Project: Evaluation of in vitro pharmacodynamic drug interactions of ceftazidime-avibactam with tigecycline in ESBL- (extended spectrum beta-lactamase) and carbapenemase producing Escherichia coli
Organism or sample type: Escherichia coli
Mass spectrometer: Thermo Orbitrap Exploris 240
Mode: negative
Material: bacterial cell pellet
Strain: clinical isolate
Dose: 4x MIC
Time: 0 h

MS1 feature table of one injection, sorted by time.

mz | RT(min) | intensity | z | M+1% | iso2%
61.0181 | 6.98 | 2.1e6 | - | - | -
119.9471 | 6.98 | 1.7e5 | - | - | -
194.9061 | 6.99 | 1.7e5 | - | - | -
73.0296 | 7.00 | 7.6e5 | - | - | -
174.8290 | 7.00 | 3.6e5 | - | - | -
155.0019 | 7.01 | 3.2e5 | - | - | -
61.0182 | 7.02 | 1.9e6 | - | - | -
132.8680 | 7.02 | 4.7e5 | - | - | -
171.0664 | 7.02 | 4.4e5 | 1 | 9 | -
209.9492 | 7.02 | 4.0e5 | 1 | 10 | 11
167.8369 | 7.02 | 1.5e5 | - | - | -
103.0402 | 7.02 | 1.4e5 | - | - | -
192.8565 | 7.02 | 7.9e4 | - | - | -
208.9348 | 7.03 | 2.6e5 | - | - | -
163.8405 | 7.03 | 2.4e5 | - | - | -
165.8375 | 7.03 | 2.3e5 | - | - | -
169.8339 | 7.03 | 1.5e5 | - | - | -
190.8595 | 7.03 | 1.2e5 | - | - | -
286.9121 | 7.03 | 1.2e5 | - | - | -
187.1090 | 7.03 | 7.7e4 | - | - | -
235.9538 | 7.03 | 7.6e4 | - | - | -
167.8346 | 7.03 | 7.3e4 | - | - | -
232.9248 | 7.03 | 7.1e4 | - | - | -
171.8320 | 7.03 | 6.3e4 | - | - | -
141.0171 | 7.04 | 1.7e6 | - | - | -
179.0383 | 7.04 | 1.0e5 | - | - | -
134.8950 | 7.06 | 4.4e5 | - | - | -
173.8314 | 7.06 | 1.9e5 | - | - | -
73.0296 | 7.07 | 6.9e5 | - | - | -
171.8344 | 7.08 | 2.4e5 | - | - | -
60.0190 | 7.09 | 9.4e4 | - | - | -
73.0296 | 7.10 | 5.5e5 | - | - | -
170.8360 | 7.10 | 1.2e5 | - | - | -
158.9393 | 7.11 | 9.0e4 | - | - | -
61.0181 | 7.12 | 2.2e6 | - | - | -
171.8344 | 7.14 | 2.8e5 | - | - | -
201.8483 | 7.14 | 9.8e4 | - | - | -
116.0718 | 7.17 | 4.7e5 | - | - | -
61.0182 | 7.18 | 2.1e6 | - | - | -
158.9892 | 7.18 | 8.0e4 | - | - | -
234.9760 | 7.19 | 2.9e5 | 1 | 5 | -
267.1464 | 7.19 | 9.8e4 | - | - | -
261.0846 | 7.19 | 9.5e4 | - | - | -
283.0287 | 7.19 | 7.6e4 | - | - | -
252.9398 | 7.20 | 3.6e5 | - | - | -
146.9661 | 7.21 | 1.1e6 | - | - | -
132.8681 | 7.21 | 4.4e5 | - | - | -
201.0761 | 7.21 | 1.9e5 | - | - | -
247.9230 | 7.21 | 1.5e5 | - | - | -
217.0500 | 7.21 | 9.7e4 | - | - | -
251.9174 | 7.21 | 6.2e4 | - | - | -
114.0562 | 7.22 | 1.5e6 | 1 | 6 | -
254.9368 | 7.22 | 4.5e5 | 1 | 8 | 35
240.9698 | 7.22 | 2.3e5 | - | - | -
258.9325 | 7.22 | 8.8e4 | - | - | -
277.0621 | 7.22 | 6.5e4 | - | - | -
121.0886 | 7.24 | 1.4e6 | - | - | -
137.1047 | 7.24 | 5.3e5 | - | - | -
249.9200 | 7.24 | 1.5e5 | - | - | -
277.1195 | 7.24 | 9.7e4 | 1 | 25 | -
244.9654 | 7.24 | 8.1e4 | - | - | -
194.8778 | 7.24 | 6.4e4 | - | - | -
156.9910 | 7.25 | 9.6e5 | 1 | 5 | -
171.8344 | 7.25 | 3.6e5 | - | - | -
236.9714 | 7.25 | 1.4e5 | - | - | -
195.8554 | 7.26 | 6.0e5 | - | - | -
196.0593 | 7.26 | 8.5e4 | - | - | -
170.8284 | 7.26 | 6.1e4 | - | - | -
197.8524 | 7.27 | 7.3e5 | - | - | -
199.8493 | 7.27 | 2.2e5 | 1 | 15 | 63
118.0696 | 7.27 | 1.5e5 | - | - | -
179.0383 | 7.27 | 9.1e4 | - | - | -
217.0032 | 7.28 | 1.7e6 | - | - | -
201.0257 | 7.28 | 1.6e6 | 1 | 7 | 14
162.8393 | 7.28 | 5.5e5 | - | - | -
235.9738 | 7.28 | 4.2e5 | - | - | -
199.8514 | 7.28 | 1.2e5 | - | - | -
249.9409 | 7.29 | 1.7e5 | - | - | -
242.9666 | 7.29 | 1.4e5 | - | - | -
61.0182 | 7.30 | 2.2e6 | 1 | 3 | -
247.9439 | 7.30 | 2.7e5 | - | - | -
367.8930 | 7.30 | 1.8e5 | - | - | -
261.8924 | 7.30 | 1.7e5 | - | - | -
365.8960 | 7.30 | 1.3e5 | - | - | -
263.8896 | 7.30 | 1.2e5 | - | - | -
299.8662 | 7.30 | 1.0e5 | - | - | -
242.9271 | 7.30 | 7.9e4 | - | - | -
244.9241 | 7.30 | 7.5e4 | - | - | -
156.9911 | 7.31 | 9.1e5 | - | - | -
201.8022 | 7.31 | 3.0e5 | - | - | -
202.0264 | 7.31 | 1.9e5 | - | - | -
193.8157 | 7.31 | 1.6e5 | - | - | -
218.0065 | 7.31 | 9.5e4 | - | - | -
153.8688 | 7.32 | 6.5e5 | - | - | -
134.8650 | 7.32 | 5.0e5 | - | - | -
155.8658 | 7.32 | 4.6e5 | - | - | -
187.8611 | 7.32 | 2.0e5 | - | - | -
189.8583 | 7.32 | 1.0e5 | - | - | -
183.9301 | 7.32 | 8.6e4 | - | - | -
157.8629 | 7.32 | 7.6e4 | - | - | -
154.8690 | 7.32 | 7.2e4 | - | - | -
61.0181 | 7.33 | 2.1e6 | 1 | 3 | -
134.8948 | 7.33 | 1.7e6 | - | - | -
176.8262 | 7.33 | 1.7e6 | - | - | -
171.8343 | 7.33 | 1.4e6 | 1 | 3 | 89
174.8272 | 7.33 | 1.2e6 | - | - | -
164.8363 | 7.33 | 9.7e5 | - | - | -
132.8680 | 7.33 | 9.4e5 | - | - | -
136.8918 | 7.33 | 4.4e5 | - | - | -
175.8285 | 7.33 | 3.5e5 | - | - | -
329.1528 | 7.33 | 3.2e5 | 1 | 19 | 39
134.8663 | 7.33 | 3.1e5 | - | - | -
190.8594 | 7.33 | 3.0e5 | - | - | -
136.8633 | 7.33 | 2.8e5 | - | - | -
229.0831 | 7.33 | 1.9e5 | - | - | -
178.8233 | 7.33 | 1.8e5 | - | - | -
192.8565 | 7.33 | 1.8e5 | - | - | -
191.8577 | 7.33 | 1.6e5 | - | - | -
186.8643 | 7.33 | 9.8e4 | - | - | -
171.0664 | 7.33 | 8.8e4 | - | - | -
138.8603 | 7.33 | 7.9e4 | - | - | -
172.8614 | 7.33 | 7.1e4 | - | - | -
189.8616 | 7.34 | 6.0e5 | - | - | -
259.8163 | 7.34 | 4.8e5 | - | - | -
193.8540 | 7.34 | 1.3e5 | - | - | -
297.8692 | 7.34 | 1.2e5 | - | - | -
387.0517 | 7.34 | 9.5e4 | - | - | -
206.9746 | 7.34 | 7.5e4 | - | - | -
167.8346 | 7.35 | 1.7e6 | 1 | 5 | 11
166.8352 | 7.35 | 1.4e6 | - | - | -
255.8222 | 7.35 | 1.3e6 | - | - | -
257.8193 | 7.35 | 1.2e6 | - | - | -
166.8368 | 7.35 | 8.6e5 | - | - | -
161.8425 | 7.35 | 4.4e5 | - | - | -
159.8454 | 7.35 | 3.6e5 | - | - | -
186.9248 | 7.35 | 2.3e5 | - | - | -
265.0377 | 7.35 | 1.7e5 | - | - | -
258.8191 | 7.35 | 1.1e5 | - | - | -
221.8425 | 7.35 | 9.7e4 | - | - | -
256.8221 | 7.35 | 9.4e4 | - | - | -
212.9958 | 7.35 | 7.4e4 | - | - | -
253.8269 | 7.35 | 7.2e4 | - | - | -
61.0183 | 7.36 | 2.0e6 | - | - | -
159.9057 | 7.36 | 8.4e5 | 1 | 8 | 12
194.9060 | 7.36 | 3.5e5 | - | - | -
179.9557 | 7.36 | 1.3e5 | - | - | -
213.8799 | 7.36 | 6.5e4 | - | - | -
219.8455 | 7.37 | 1.6e5 | - | - | -
160.8438 | 7.37 | 1.3e5 | - | - | -
194.9558 | 7.37 | 8.1e4 | - | - | -
92.9281 | 7.38 | 7.8e5 | - | - | -
132.8865 | 7.39 | 6.3e5 | 1 | 14 | -
174.9643 | 7.39 | 1.1e5 | - | - | -
128.8923 | 7.42 | 1.8e6 | 1 | 12 | 105
132.8865 | 7.42 | 6.9e5 | 1 | 13 | 16
60.0173 | 7.44 | 2.1e6 | - | - | -
146.8669 | 7.44 | 1.6e5 | - | - | -
276.9317 | 7.45 | 5.7e5 | - | - | -
132.8680 | 7.45 | 4.6e5 | - | - | -
329.9228 | 7.45 | 3.2e5 | - | - | -
206.0494 | 7.45 | 1.4e5 | - | - | -
259.9208 | 7.45 | 1.2e5 | - | - | -
258.9211 | 7.46 | 7.0e5 | - | - | -
286.9121 | 7.46 | 5.0e5 | - | - | -
336.8987 | 7.46 | 2.3e5 | - | - | -
152.9368 | 7.46 | 2.0e5 | - | - | -
280.9380 | 7.46 | 9.4e4 | - | - | -
301.9677 | 7.46 | 6.8e4 | - | - | -
380.9059 | 7.47 | 1.3e5 | 1 | 33 | -
236.1056 | 7.47 | 1.2e5 | - | - | -
324.9450 | 7.47 | 7.6e4 | - | - | -
358.9129 | 7.47 | 6.4e4 | - | - | -
164.8398 | 7.49 | 1.8e6 | - | - | -
92.9281 | 7.49 | 1.4e6 | - | - | -
330.9192 | 7.49 | 1.4e6 | 1 | 24 | 40
210.9318 | 7.49 | 1.1e6 | - | - | -
94.9252 | 7.49 | 9.7e5 | - | - | -
312.9085 | 7.49 | 9.2e5 | 1 | 22 | 45
276.9780 | 7.49 | 8.7e5 | - | - | -
172.9581 | 7.49 | 8.1e5 | - | - | -
232.9248 | 7.49 | 4.9e5 | - | - | -
197.9581 | 7.49 | 3.9e5 | - | - | -
278.9751 | 7.49 | 3.6e5 | - | - | -
209.9343 | 7.49 | 2.6e5 | 1 | 17 | 35
254.9387 | 7.49 | 2.3e5 | - | - | -
311.9122 | 7.49 | 2.2e5 | - | - | -
234.9312 | 7.49 | 2.0e5 | - | - | -
257.9249 | 7.49 | 1.9e5 | - | - | -
199.9541 | 7.49 | 1.8e5 | - | - | -
275.9354 | 7.49 | 1.7e5 | - | - | -
222.9682 | 7.49 | 1.4e5 | - | - | -
222.9909 | 7.49 | 1.4e5 | - | - | -
241.0015 | 7.49 | 1.2e5 | - | - | -
96.9697 | 7.49 | 1.2e5 | - | - | -
299.9718 | 7.49 | 9.7e4 | - | - | -
440.9924 | 7.49 | 9.4e4 | 1 | 38 | 48
404.9424 | 7.49 | 9.2e4 | - | - | -
236.9282 | 7.49 | 8.8e4 | - | - | -
434.8930 | 7.49 | 8.3e4 | - | - | -
251.9812 | 7.49 | 8.2e4 | - | - | -
360.9353 | 7.49 | 8.0e4 | - | - | -
330.1561 | 7.49 | 6.9e4 | - | - | -
174.9550 | 7.49 | 6.2e4 | - | - | -
164.8367 | 7.50 | 6.0e5 | - | - | -
252.9417 | 7.50 | 5.4e5 | - | - | -
280.0096 | 7.50 | 4.8e5 | - | - | -
196.9945 | 7.50 | 1.7e5 | - | - | -
166.9840 | 7.50 | 1.6e5 | - | - | -
250.9453 | 7.50 | 1.1e5 | - | - | -
175.0014 | 7.50 | 9.8e4 | - | - | -
216.9650 | 7.50 | 8.2e4 | - | - | -
302.9281 | 7.50 | 7.5e4 | - | - | -
186.0808 | 7.50 | 7.3e4 | - | - | -
202.9606 | 7.50 | 6.3e4 | - | - | -
300.9681 | 7.51 | 3.4e5 | - | - | -
173.0044 | 7.51 | 2.6e5 | - | - | -
288.9091 | 7.51 | 2.1e5 | - | - | -
431.1272 | 7.51 | 1.4e5 | - | - | -
277.9315 | 7.51 | 1.1e5 | - | - | -
253.9418 | 7.51 | 9.1e4 | - | - | -
356.9158 | 7.51 | 8.0e4 | - | - | -
287.9117 | 7.51 | 7.8e4 | - | - | -
321.0048 | 7.51 | 7.0e4 | - | - | -
379.9096 | 7.51 | 6.1e4 | - | - | -
162.8394 | 7.52 | 2.1e6 | - | - | -
198.9545 | 7.52 | 1.5e6 | - | - | -
293.1760 | 7.52 | 1.2e6 | 1 | 18 | 1
250.9817 | 7.52 | 7.8e5 | - | - | -
172.8322 | 7.52 | 5.4e5 | - | - | -
252.9787 | 7.52 | 2.9e5 | - | - | -
275.9817 | 7.52 | 2.3e5 | - | - | -
241.0307 | 7.52 | 2.3e5 | - | - | -
133.0522 | 7.52 | 2.0e5 | - | - | -
277.9779 | 7.52 | 1.6e5 | - | - | -
251.9453 | 7.52 | 1.5e5 | - | - | -
197.0569 | 7.52 | 1.3e5 | - | - | -
318.9520 | 7.52 | 1.2e5 | - | - | -
200.9513 | 7.52 | 1.1e5 | - | - | -
284.0040 | 7.52 | 1.0e5 | - | - | -
72.9432 | 7.52 | 1.0e5 | - | - | -
306.0768 | 7.52 | 9.7e4 | - | - | -
221.1548 | 7.52 | 9.6e4 | - | - | -
308.9378 | 7.52 | 8.4e4 | - | - | -
246.0425 | 7.52 | 7.8e4 | - | - | -
176.9614 | 7.52 | 6.4e4 | - | - | -
314.9580 | 7.53 | 1.1e6 | - | - | -
180.0668 | 7.53 | 1.0e6 | 1 | 12 | -
222.0636 | 7.53 | 8.9e5 | 1 | 4 | 32
316.9549 | 7.53 | 6.9e5 | - | - | -
185.0836 | 7.53 | 6.0e5 | - | - | -
313.9601 | 7.53 | 3.5e5 | - | - | -
215.0330 | 7.53 | 3.3e5 | 1 | 12 | 35
260.0194 | 7.53 | 3.1e5 | - | - | -
244.0455 | 7.53 | 2.4e5 | - | - | -
300.0409 | 7.53 | 1.7e5 | - | - | -
319.0079 | 7.53 | 1.6e5 | - | - | -
174.9644 | 7.53 | 1.4e5 | - | - | -
268.9015 | 7.53 | 1.3e5 | - | - | -
243.0276 | 7.53 | 1.0e5 | - | - | -
323.9486 | 7.53 | 1.0e5 | - | - | -
166.0545 | 7.53 | 9.3e4 | - | - | -
302.0379 | 7.53 | 8.6e4 | - | - | -
256.9612 | 7.53 | 6.9e4 | - | - | -
411.1373 | 7.53 | 6.7e4 | - | - | -
317.9780 | 7.53 | 6.5e4 | - | - | -
164.8364 | 7.54 | 5.3e5 | - | - | -
220.9711 | 7.54 | 2.9e5 | - | - | -
315.9566 | 7.54 | 2.6e5 | - | - | -
154.9476 | 7.54 | 1.9e5 | - | - | -
321.9509 | 7.54 | 1.9e5 | - | - | -
231.0719 | 7.54 | 1.9e5 | - | - | -
203.1039 | 7.54 | 1.8e5 | - | - | -
169.0604 | 7.54 | 1.7e5 | - | - | -
319.9541 | 7.54 | 1.6e5 | - | - | -
328.1689 | 7.54 | 1.1e5 | - | - | -
368.0383 | 7.54 | 9.3e4 | - | - | -
264.0642 | 7.54 | 8.6e4 | - | - | -
308.0713 | 7.54 | 8.2e4 | - | - | -
310.9485 | 7.54 | 7.5e4 | - | - | -
282.0304 | 7.54 | 7.3e4 | - | - | -
282.0068 | 7.55 | 4.2e5 | 1 | 11 | -
317.9529 | 7.55 | 1.3e5 | - | - | -
154.0607 | 7.55 | 1.1e5 | - | - | -
328.9591 | 7.55 | 1.0e5 | - | - | -
262.0166 | 7.55 | 9.6e4 | - | - | -
378.0187 | 7.55 | 9.3e4 | - | - | -
260.9179 | 7.55 | 8.8e4 | - | - | -
251.1039 | 7.55 | 8.3e4 | - | - | -
229.0831 | 7.56 | 1.1e6 | 1 | 10 | -
133.0523 | 7.56 | 8.0e5 | - | - | -
185.0570 | 7.56 | 2.0e5 | - | - | -
96.9222 | 7.56 | 1.8e5 | - | - | -
276.0570 | 7.56 | 1.1e5 | - | - | -
233.9244 | 7.56 | 7.9e4 | - | - | -
187.0840 | 7.56 | 6.6e4 | - | - | -
281.0104 | 7.56 | 6.6e4 | - | - | -
60.0174 | 7.57 | 1.4e6 | - | - | -
145.0508 | 7.57 | 1.5e5 | - | - | -
199.0458 | 7.58 | 2.5e5 | - | - | -
170.9114 | 7.58 | 1.1e5 | - | - | -
112.9994 | 7.58 | 6.2e4 | - | - | -
173.9577 | 7.59 | 8.9e4 | - | - | -
231.0356 | 7.59 | 6.5e4 | - | - | -
168.9143 | 7.60 | 1.9e5 | - | - | -
278.9286 | 7.60 | 6.8e4 | - | - | -
117.0195 | 7.61 | 1.9e6 | 1 | 4 | -
94.9251 | 7.61 | 8.9e5 | - | - | -
144.8699 | 7.61 | 1.7e5 | - | - | -
292.9460 | 7.61 | 8.1e4 | - | - | -
148.8640 | 7.61 | 7.1e4 | - | - | -
164.8397 | 7.63 | 2.1e6 | - | - | -
154.9339 | 7.63 | 1.5e5 | - | - | -
128.8923 | 7.64 | 1.4e6 | - | - | -
154.0578 | 7.64 | 4.5e5 | - | - | -
217.0199 | 7.64 | 1.1e5 | - | - | -
224.0405 | 7.65 | 4.1e5 | - | - | -
302.0178 | 7.65 | 1.2e5 | - | - | -
223.0441 | 7.65 | 9.7e4 | - | - | -
189.8613 | 7.65 | 7.7e4 | - | - | -
364.8898 | 7.65 | 6.6e4 | - | - | -
134.8948 | 7.66 | 1.1e6 | - | - | -
166.8366 | 7.66 | 6.6e5 | - | - | -
212.9287 | 7.66 | 7.3e4 | - | - | -
191.8586 | 7.66 | 6.5e4 | - | - | -
249.1265 | 7.67 | 1.3e5 | - | - | -
156.0435 | 7.68 | 1.5e6 | 1 | 5 | 32
170.0920 | 7.68 | 7.1e5 | - | - | -
194.9060 | 7.68 | 2.8e5 | - | - | -
136.8634 | 7.68 | 1.8e5 | - | - | -
180.0879 | 7.68 | 1.5e5 | - | - | -
202.0264 | 7.68 | 8.8e4 | - | - | -
206.9746 | 7.68 | 8.2e4 | - | - | -
174.8291 | 7.69 | 1.8e6 | - | - | -
166.8352 | 7.69 | 1.1e6 | 1 | 10 | 5
164.8364 | 7.69 | 8.2e5 | - | - | -
217.0032 | 7.69 | 7.1e5 | 1 | 7 | -
257.8194 | 7.69 | 7.0e5 | - | - | -
255.8223 | 7.69 | 6.3e5 | - | - | -
173.8314 | 7.69 | 4.8e5 | - | - | -
156.9911 | 7.69 | 3.1e5 | - | - | -
259.8163 | 7.69 | 2.0e5 | - | - | -
179.9558 | 7.69 | 1.7e5 | 1 | 15 | -
189.8616 | 7.69 | 1.3e5 | - | - | -
219.8455 | 7.69 | 1.3e5 | - | - | -
164.0719 | 7.69 | 8.0e4 | - | - | -
261.8925 | 7.69 | 6.5e4 | - | - | -
141.0171 | 7.70 | 1.1e6 | 1 | 7 | -
186.9249 | 7.70 | 2.2e5 | - | - | -
158.8469 | 7.70 | 2.0e5 | - | - | -
146.0461 | 7.70 | 2.0e5 | - | - | -
135.8950 | 7.70 | 1.6e5 | - | - | -
191.8585 | 7.70 | 7.4e4 | - | - | -
500.6577 | 7.71 | 1.1e5 | - | - | -
240.9698 | 7.71 | 6.2e4 | - | - | -
193.8157 | 7.71 | 6.1e4 | - | - | -
132.8680 | 7.72 | 6.0e5 | - | - | -
235.9738 | 7.72 | 1.5e5 | - | - | -
221.8425 | 7.72 | 8.4e4 | - | - | -
123.9022 | 7.72 | 7.8e4 | - | - | -
60.0174 | 7.73 | 2.0e6 | 1 | 2 | -
159.9057 | 7.73 | 7.6e5 | 1 | 9 | 10
128.0355 | 7.73 | 6.9e5 | - | - | -
234.9760 | 7.73 | 1.1e5 | - | - | -
172.8425 | 7.73 | 7.3e4 | - | - | -
181.9529 | 7.73 | 7.1e4 | - | - | -
203.0233 | 7.75 | 1.0e5 | - | - | -
174.8397 | 7.76 | 8.0e4 | - | - | -
336.8987 | 7.77 | 1.2e5 | 1 | 29 | -
128.8923 | 7.78 | 1.5e6 | - | - | -
312.9086 | 7.78 | 5.4e5 | 1 | 25 | 40
60.0173 | 7.79 | 2.0e6 | 1 | 2 | -
330.9192 | 7.79 | 7.8e5 | 1 | 22 | 37
133.0522 | 7.80 | 2.8e5 | - | - | -
275.9354 | 7.80 | 1.1e5 | - | - | -
257.9248 | 7.80 | 1.1e5 | - | - | -
234.9312 | 7.80 | 9.5e4 | - | - | -
276.9317 | 7.81 | 3.4e5 | - | - | -
197.9581 | 7.81 | 1.8e5 | - | - | -
116.0355 | 7.81 | 1.4e5 | - | - | -
60.0173 | 7.84 | 8.3e5 | - | - | -
133.0522 | 7.84 | 4.2e5 | - | - | -
140.9760 | 7.84 | 8.3e4 | - | - | -
70.9461 | 7.85 | 1.5e5 | - | - | -
142.9731 | 7.85 | 8.1e4 | - | - | -
164.8397 | 7.86 | 4.7e5 | - | - | -
187.0978 | 7.87 | 3.8e5 | 1 | 11 | -
116.0355 | 7.87 | 3.3e5 | 1 | 11 | 12
105.0194 | 7.87 | 1.9e5 | - | - | -
72.9432 | 7.87 | 1.2e5 | - | - | -
201.1134 | 7.87 | 1.1e5 | 1 | 17 | -
73.0296 | 7.88 | 8.3e5 | - | - | -
173.0821 | 7.88 | 3.1e5 | - | - | -
112.9857 | 7.88 | 3.1e5 | - | - | -
159.0665 | 7.88 | 2.0e5 | - | - | -
121.0329 | 7.88 | 1.1e5 | - | - | -
129.0195 | 7.88 | 8.2e4 | - | - | -
129.0325 | 7.88 | 7.2e4 | - | - | -
162.9826 | 7.88 | 6.1e4 | - | - | -
131.0351 | 7.89 | 3.4e5 | 1 | 7 | -
145.0508 | 7.89 | 3.2e5 | 1 | 7 | -
